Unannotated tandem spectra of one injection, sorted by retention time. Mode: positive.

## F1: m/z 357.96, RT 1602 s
# +++ [> 20 %]
316.9453
# + [≤ 5 %]
276.3014 / 340.2818

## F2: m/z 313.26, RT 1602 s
# +++ [> 20 %]
136.9776 / 149.1232 / 185.2363 / 189.2061 / 239.0062 / 243.1414 / 269.1682 / 271.9644 / 295.2121 / 298.1674
# ++ [5–20 %]
100.8558 / 105.0450 / 109.0633 / 111.0589 / 161.0844 / 167.0851 / 168.9540 / 175.2251 / 183.0428 / 193.2083 / 197.2503 / 199.1824 / 201.2065 / 203.1101 / 209.1519 / 229.2891 / 233.1876 / 244.9283 / 257.2856 / 258.1716 / 271.1704 / 283.3103 / 290.2359
# + [≤ 5 %]
123.0376 / 124.8658 / 267.2882

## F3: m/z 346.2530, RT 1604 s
# +++ [> 20 %]
200.2199 / 264.1577
# ++ [5–20 %]
117.8813 / 265.3177 / 328.1158
# + [≤ 5 %]
329.2196

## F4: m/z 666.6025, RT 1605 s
# +++ [> 20 %]
212.1812 / 406.3697 / 443.2518 / 507.5146 / 564.9658 / 608.4485 / 609.3716 / 634.5209
# ++ [5–20 %]
231.2334 / 295.2671 / 315.9965 / 329.0866 / 345.9191 / 371.4401 / 373.1233 / 416.4259 / 417.2335 / 453.4725 / 455.3027 / 490.2612 / 493.3271 / 495.4180 / 498.7291 / 582.3127 / 589.0892 / 590.5487 / 597.3365 / 599.6210 / 600.4543 / 610.2097 / 623.2606 / 625.2216 / 633.1199 / 638.1949 / 650.3510 / 653.3032

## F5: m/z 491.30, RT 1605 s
# +++ [> 20 %]
212.1370 / 213.2348 / 376.0861 / 391.3240 / 407.2136 / 422.8336 / 431.2862 / 445.7866 / 473.3000
# ++ [5–20 %]
170.0371 / 171.0735 / 238.9230 / 313.0498 / 325.0882 / 332.8914 / 362.6662 / 365.1971 / 375.0846 / 408.9163 / 409.4917 / 410.5012 / 418.9054 / 424.3833 / 433.1291 / 443.3196 / 444.5109 / 449.1735 / 453.0586 / 456.2178 / 463.7002 / 474.3741
# + [≤ 5 %]
251.1235 / 334.2033 / 364.0789 / 386.6702 / 432.2792

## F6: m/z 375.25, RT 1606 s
# +++ [> 20 %]
213.0679 / 356.2451 / 357.0417
# ++ [5–20 %]
169.0821 / 199.9680 / 206.2513 / 208.8979 / 233.0531 / 249.1306 / 250.2562 / 253.3064 / 258.9986 / 260.1535 / 289.3046 / 292.1707 / 293.1102 / 297.0889 / 301.9966 / 305.3271 / 307.3628 / 317.9857 / 333.1011 / 357.9825 / 359.1185 / 360.2623
# + [≤ 5 %]
201.1462 / 239.1558 / 258.0542 / 268.8226 / 287.2261 / 304.2581 / 317.0775 / 348.3035

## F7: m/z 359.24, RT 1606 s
# +++ [> 20 %]
200.1563 / 233.0101 / 276.2107 / 278.2065 / 316.7058 / 318.0765 / 341.1133
# ++ [5–20 %]
117.8957 / 123.0737 / 131.1452 / 132.0796 / 144.8859 / 194.0733 / 200.9579 / 205.0449 / 227.2415 / 232.2202 / 251.8779 / 275.3192 / 277.1931 / 289.2758 / 291.1675 / 292.1709 / 299.3140 / 301.2457 / 302.9799 / 309.3728 / 313.1367 / 315.3190 / 322.3110 / 329.9285 / 331.2366 / 340.4155
# + [≤ 5 %]
185.1564 / 285.1497 / 314.1914

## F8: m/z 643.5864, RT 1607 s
# +++ [> 20 %]
214.2185 / 388.2628 / 429.3421 / 439.2993 / 459.3200 / 460.1649 / 465.1814 / 506.8796 / 515.1701 / 522.1191 / 561.3913 / 572.8855 / 597.2034 / 625.2401
# ++ [5–20 %]
283.1518 / 283.8813 / 341.3620 / 350.4029 / 355.4066 / 358.1773 / 359.1957 / 373.3320 / 391.2437 / 418.1562 / 494.2250 / 502.4478 / 507.9944 / 527.2518 / 549.2614 / 555.5577 / 583.5299 / 585.4830 / 608.0336 / 611.5598 / 615.2607 / 625.9437

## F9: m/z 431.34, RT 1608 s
# +++ [> 20 %]
362.7961 / 413.3037
# ++ [5–20 %]
226.9063 / 294.8771 / 371.3604
# + [≤ 5 %]
414.2829

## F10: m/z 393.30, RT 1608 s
# +++ [> 20 %]
148.8963 / 226.2831 / 249.2080 / 265.2797 / 281.2510 / 311.1786 / 321.3025 / 325.1089 / 347.1184 / 351.0180 / 375.4124 / 376.3008
# ++ [5–20 %]
150.0482 / 150.8670 / 174.9239 / 194.1392 / 201.0813 / 214.0114 / 225.1373 / 233.2908 / 237.2271 / 244.2230 / 257.2997 / 294.1805 / 300.1385 / 305.1088 / 320.1967 / 323.7827 / 333.2220 / 336.3127 / 348.2878 / 349.3634 / 353.1827 / 357.4162 / 365.2324 / 378.1703

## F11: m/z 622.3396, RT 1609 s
# +++ [> 20 %]
212.1676 / 385.2213 / 561.4811 / 562.4523 / 563.3918 / 604.3179 / 604.8222
# ++ [5–20 %]
259.9863 / 286.1425 / 313.0591 / 337.4034 / 356.1916 / 410.1480 / 427.1189 / 429.3656 / 444.3620 / 446.0293 / 483.7352 / 487.5050 / 496.4157 / 501.1530 / 502.1502 / 506.2339 / 515.5905 / 525.9995 / 534.2037 / 547.1916 / 549.2825 / 554.2477 / 579.3630 / 587.1127 / 593.5051 / 603.4848
# + [≤ 5 %]
427.9626 / 524.3601 / 598.0359

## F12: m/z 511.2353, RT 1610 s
# +++ [> 20 %]
212.0631 / 333.1843 / 429.1045 / 442.9373 / 453.3482 / 474.8100 / 493.1280
# ++ [5–20 %]
240.2587 / 244.9737 / 271.0810 / 273.1171 / 282.9936 / 284.1997 / 285.1913 / 308.8939 / 315.9698 / 337.0830 / 344.1107 / 348.9982 / 365.1755 / 383.2259 / 385.7986 / 386.4272 / 399.8213 / 416.3159 / 429.8804 / 438.5132 / 439.2298 / 452.5094 / 465.3195 / 466.3661 / 468.0956 / 471.1416 / 478.5641 / 480.1983 / 482.2151

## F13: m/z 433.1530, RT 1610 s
# +++ [> 20 %]
350.1552 / 391.4586 / 409.0507 / 414.1907 / 415.2355
# ++ [5–20 %]
155.1826 / 223.1038 / 251.1225 / 265.1407 / 298.1265 / 303.1176 / 309.0473 / 324.0810 / 334.3850 / 342.2364 / 346.2168 / 372.2274 / 386.4233 / 387.1799 / 387.9829 / 389.3504 / 390.1622 / 390.9233 / 392.1558 / 397.2795 / 401.3018 / 404.3914 / 405.3344
# + [≤ 5 %]
279.2010 / 346.7716 / 362.0521 / 365.0015 / 406.4666 / 409.7636

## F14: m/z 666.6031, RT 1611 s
# +++ [> 20 %]
212.2449 / 547.4489 / 599.2933 / 606.3828 / 607.3881
# ++ [5–20 %]
213.1135 / 242.9682 / 290.3282 / 297.7397 / 308.9199 / 362.1582 / 402.1197 / 435.3607 / 439.9894 / 470.3904 / 483.8270 / 513.0169 / 515.1810 / 527.1686 / 546.5211 / 549.9470 / 577.2400 / 587.3878 / 608.1675 / 609.2450 / 610.5917 / 617.4728 / 621.6966 / 622.9930 / 625.2704 / 630.9481 / 631.5320 / 636.8176 / 640.2331 / 648.4211 / 649.3456

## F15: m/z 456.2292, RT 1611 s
# +++ [> 20 %]
411.2277
# ++ [5–20 %]
289.1805 / 437.3307 / 438.4116 / 439.2042

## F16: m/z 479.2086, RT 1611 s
# +++ [> 20 %]
343.2796 / 367.1452 / 396.2748 / 397.4092 / 398.2089 / 411.0926 / 460.4817 / 461.2804 / 462.1656
# ++ [5–20 %]
189.0205 / 198.9964 / 204.9334 / 212.0673 / 230.1693 / 267.0949 / 286.0997 / 298.0585 / 301.0805 / 311.1497 / 312.2987 / 327.3486 / 345.2436 / 352.9552 / 355.2885 / 374.0451 / 375.8239 / 387.3938 / 417.8598 / 419.3160 / 432.0993 / 434.3773 / 436.3533 / 438.0933 / 446.1103 / 465.5024 / 476.2621

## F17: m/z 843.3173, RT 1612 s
# +++ [> 20 %]
433.1227
# ++ [5–20 %]
651.6124 / 774.1340 / 782.8461 / 807.9153
# + [≤ 5 %]
603.3326 / 825.2725

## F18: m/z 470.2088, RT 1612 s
# +++ [> 20 %]
411.0718
# ++ [5–20 %]
308.2265 / 357.2205 / 382.8687 / 409.1265 / 424.0092 / 451.2340 / 452.4070 / 453.0877
# + [≤ 5 %]
353.1469 / 360.1845 / 377.4514

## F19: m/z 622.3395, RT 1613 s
# +++ [> 20 %]
189.1719 / 207.8903 / 212.1708 / 213.2056 / 271.2120 / 383.2527 / 491.4071 / 503.3236 / 542.4007 / 547.0145 / 562.1124 / 562.7205 / 563.3832 / 565.3725 / 581.1590 / 591.3497 / 594.8778 / 604.4445 / 605.0544
# ++ [5–20 %]
204.1529 / 259.8317 / 315.2494 / 345.3116 / 371.2685 / 385.2252 / 409.2841 / 431.4352 / 446.5052 / 449.0781 / 511.1582 / 529.0922 / 540.3303 / 541.5521 / 561.3391 / 571.4499 / 575.8372

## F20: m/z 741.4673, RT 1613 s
# +++ [> 20 %]
302.2877 / 426.2840 / 457.2026 / 467.3423 / 548.6394 / 568.7444 / 579.3241 / 614.8094 / 615.9002 / 650.0626 / 659.1991 / 664.1548 / 673.1589 / 681.5095 / 683.4252 / 691.4513 / 706.6022 / 709.5728 / 723.1628 / 723.7170
# ++ [5–20 %]
283.1173 / 331.2895 / 442.3346 / 493.1296 / 495.5282 / 511.2096 / 573.2045 / 580.3621 / 621.4516 / 626.4910 / 668.4816 / 669.4993 / 672.6213 / 682.1737 / 694.4583 / 699.2111

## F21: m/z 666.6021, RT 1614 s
# +++ [> 20 %]
463.2413 / 492.3095 / 547.3470 / 585.8027 / 589.1142 / 599.2783 / 607.4770 / 608.3763 / 649.2310
# ++ [5–20 %]
209.1686 / 212.1602 / 257.0285 / 325.2589 / 357.3061 / 377.3579 / 393.2281 / 422.2200 / 442.7564 / 504.1514 / 507.6708 / 509.4058 / 530.7444 / 548.8670 / 550.1400 / 553.3118 / 555.0919 / 578.2973 / 583.0582 / 586.4842 / 604.3445 / 606.9766 / 622.0749 / 623.3138 / 630.8637 / 639.8033 / 650.8024

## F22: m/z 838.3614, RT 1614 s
# +++ [> 20 %]
611.3837 / 717.2877 / 777.4299 / 778.4979 / 819.3747
# ++ [5–20 %]
355.4358 / 399.3909 / 504.3360 / 515.4132 / 519.0318 / 565.4522 / 600.9780 / 612.4119 / 620.8214 / 633.7208 / 657.5124 / 660.1349 / 700.5375 / 701.8994 / 705.3828 / 718.3613 / 719.7646 / 720.4330 / 732.2547 / 746.5198 / 756.5940 / 791.6256 / 803.0999 / 820.1468
# + [≤ 5 %]
539.6111 / 680.7917 / 768.8721 / 790.0917 / 801.4515

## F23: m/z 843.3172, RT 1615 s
# +++ [> 20 %]
433.0520 / 434.1176
# ++ [5–20 %]
775.3578
# + [≤ 5 %]
708.3268 / 738.4629 / 767.4185 / 814.0944 / 825.5703

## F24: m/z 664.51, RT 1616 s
# +++ [> 20 %]
212.1198 / 453.4505 / 552.3723 / 608.2070
# ++ [5–20 %]
343.2258 / 411.2531 / 545.4561 / 604.4373 / 605.4056 / 607.2826 / 646.1901 / 646.9907
# + [≤ 5 %]
450.2961 / 495.9296 / 497.3203 / 528.1663 / 608.8097

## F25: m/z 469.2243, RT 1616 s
# +++ [> 20 %]
201.1454 / 387.4354 / 401.1507 / 417.3126 / 423.3383 / 433.1882 / 450.4602 / 451.1819
# ++ [5–20 %]
183.1441 / 276.0712 / 289.3157 / 313.3683 / 315.2804 / 318.2876 / 332.8359 / 343.1279 / 349.4225 / 355.1145 / 363.3135 / 364.0290 / 368.3442 / 376.2287 / 400.3154 / 408.2727 / 409.1983 / 410.8952 / 413.2953 / 419.4918 / 426.9981 / 435.5096 / 436.1576 / 437.1414 / 439.3599 / 452.0637 / 454.3201 / 460.3906

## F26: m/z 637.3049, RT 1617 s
# +++ [> 20 %]
581.1539
# ++ [5–20 %]
525.0683 / 577.3005 / 619.0906

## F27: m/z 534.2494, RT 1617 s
# +++ [> 20 %]
183.0458 / 270.1247 / 308.3018 / 367.1513 / 390.3211 / 401.3117 / 411.2261 / 418.1431 / 431.2639 / 437.1895 / 445.5070 / 452.2726 / 473.4249 / 477.9785 / 490.1471 / 492.4614 / 502.3703 / 504.0436 / 504.7202 / 515.5930 / 516.4284 / 517.1532
# ++ [5–20 %]
206.0080 / 274.2233 / 311.3500 / 372.2240 / 381.3407 / 413.1279 / 414.8926 / 420.1618 / 451.3824 / 476.4659 / 477.0215 / 488.3416 / 497.8381 / 520.2295

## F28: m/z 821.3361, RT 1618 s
# +++ [> 20 %]
327.1766 / 369.0817 / 411.0830 / 684.7667 / 701.4536 / 752.6890 / 761.3826
# ++ [5–20 %]
411.7206 / 413.1764 / 450.4004 / 467.1423 / 521.4525 / 547.1837 / 583.2291 / 588.5643 / 601.2003 / 660.7455 / 665.6160 / 714.6723 / 723.4504 / 724.4139 / 743.1051 / 759.4136 / 760.4094 / 802.0356 / 803.2831
# + [≤ 5 %]
353.0381 / 641.3981 / 681.3239 / 777.1978

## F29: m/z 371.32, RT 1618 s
# +++ [> 20 %]
128.8488 / 147.0088 / 240.8708 / 259.0441 / 329.2044
# ++ [5–20 %]
110.9854 / 240.0806 / 303.2067 / 328.1798 / 353.4016 / 355.2815
# + [≤ 5 %]
330.1678

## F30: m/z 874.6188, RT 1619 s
# +++ [> 20 %]
573.1460 / 605.1639 / 738.1144 / 738.6622 / 792.6412 / 798.2435 / 856.6413
# ++ [5–20 %]
311.2845 / 758.5414 / 793.6122 / 815.5258 / 858.5417

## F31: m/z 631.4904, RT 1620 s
# +++ [> 20 %]
319.3314 / 375.3080 / 571.4758 / 613.4929
# ++ [5–20 %]
212.1214 / 427.0234 / 435.3742 / 437.7262 / 449.2062 / 451.1993 / 453.4147 / 475.1550 / 491.6623 / 493.2556 / 495.0373 / 501.2486 / 522.8658 / 532.4750 / 543.4485 / 561.0763 / 563.2798 / 589.4251 / 590.1508 / 595.1578 / 601.4309 / 612.6706 / 616.3215
# + [≤ 5 %]
247.0065 / 252.2343 / 321.0663 / 489.1732 / 503.2884 / 510.1221 / 513.0775 / 519.1517 / 587.2618

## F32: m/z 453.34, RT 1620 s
# +++ [> 20 %]
411.1524 / 435.2439
# ++ [5–20 %]
209.0779
# + [≤ 5 %]
226.2169 / 436.3417

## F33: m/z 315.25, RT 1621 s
# +++ [> 20 %]
241.0901
# ++ [5–20 %]
185.0687 / 259.0234

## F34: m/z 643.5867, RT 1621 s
# +++ [> 20 %]
212.2456 / 294.0667 / 336.0081 / 337.6772 / 363.0144 / 364.2867 / 364.9518 / 377.2595 / 416.6589 / 432.3862 / 464.4337 / 482.0663 / 482.9186 / 496.5046 / 506.0960 / 507.0652 / 514.8511 / 517.3102 / 530.3396 / 542.2321 / 545.2789 / 553.1207 / 556.8984 / 567.4096 / 577.0820 / 598.2076 / 599.0441 / 605.9293 / 608.7697 / 614.4067 / 626.3840 / 627.3348
# ++ [5–20 %]
296.2010 / 326.9523 / 349.1495 / 586.2485

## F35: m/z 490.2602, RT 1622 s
# +++ [> 20 %]
212.1615
# ++ [5–20 %]
170.0620 / 408.3445 / 471.2711 / 473.2278
# + [≤ 5 %]
467.0042

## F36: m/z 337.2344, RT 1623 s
# +++ [> 20 %]
109.1293 / 131.0913 / 134.0785 / 135.1615 / 165.0969 / 176.9813 / 191.0808 / 212.0638 / 218.8895 / 227.2644 / 231.1898 / 233.1345 / 234.0370 / 238.7370 / 245.1444 / 252.0550 / 266.2789 / 267.3119 / 268.3027 / 277.2229 / 278.7752 / 280.9839 / 282.1405 / 285.3497 / 291.1891 / 296.1322 / 308.2462 / 309.1955 / 318.0912 / 319.3247
# ++ [5–20 %]
121.0906 / 149.0083 / 201.1793 / 207.2079 / 209.1741 / 293.2044

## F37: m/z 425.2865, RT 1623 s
# +++ [> 20 %]
357.2025 / 383.1629 / 407.2060
# ++ [5–20 %]
147.0795 / 211.2644 / 224.2386 / 255.2233 / 291.3375 / 298.2887 / 301.1850 / 311.1755 / 318.9871 / 340.3265 / 356.1450 / 359.2308 / 363.8995 / 365.3259 / 369.1440 / 379.1678 / 380.7008 / 406.2639 / 408.2473
# + [≤ 5 %]
249.1856 / 254.1417 / 273.2240 / 281.1882 / 305.3214 / 320.8189 / 329.3506 / 393.2339 / 411.4189

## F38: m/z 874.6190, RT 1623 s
# +++ [> 20 %]
401.9193 / 497.3315 / 543.4183 / 559.5308 / 591.2816 / 615.5370 / 617.4858 / 634.5002 / 757.8389 / 797.3676 / 800.6723 / 855.7305
# ++ [5–20 %]
256.1206 / 437.0728 / 469.0493 / 518.5231 / 578.2973 / 589.3706 / 659.0768 / 678.3815 / 706.1141 / 805.7234

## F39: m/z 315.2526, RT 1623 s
# +++ [> 20 %]
241.1036 / 242.0768
# ++ [5–20 %]
185.0458 / 186.0371 / 259.0999 / 260.0157

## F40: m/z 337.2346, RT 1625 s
# +++ [> 20 %]
256.2312
# ++ [5–20 %]
161.1586 / 320.2889

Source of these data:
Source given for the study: sea water
Mass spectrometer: TSQ Vantage (Thermo Scientific)
Setting: coastal bay, surface water
Material: surface seawater
Method: reverse phase LC, TSQ Vantage SRM, ESI
Data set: MetaboLights MTBLS293 - GNPS Metabolites from surface seawater collected in Narragansett Bay
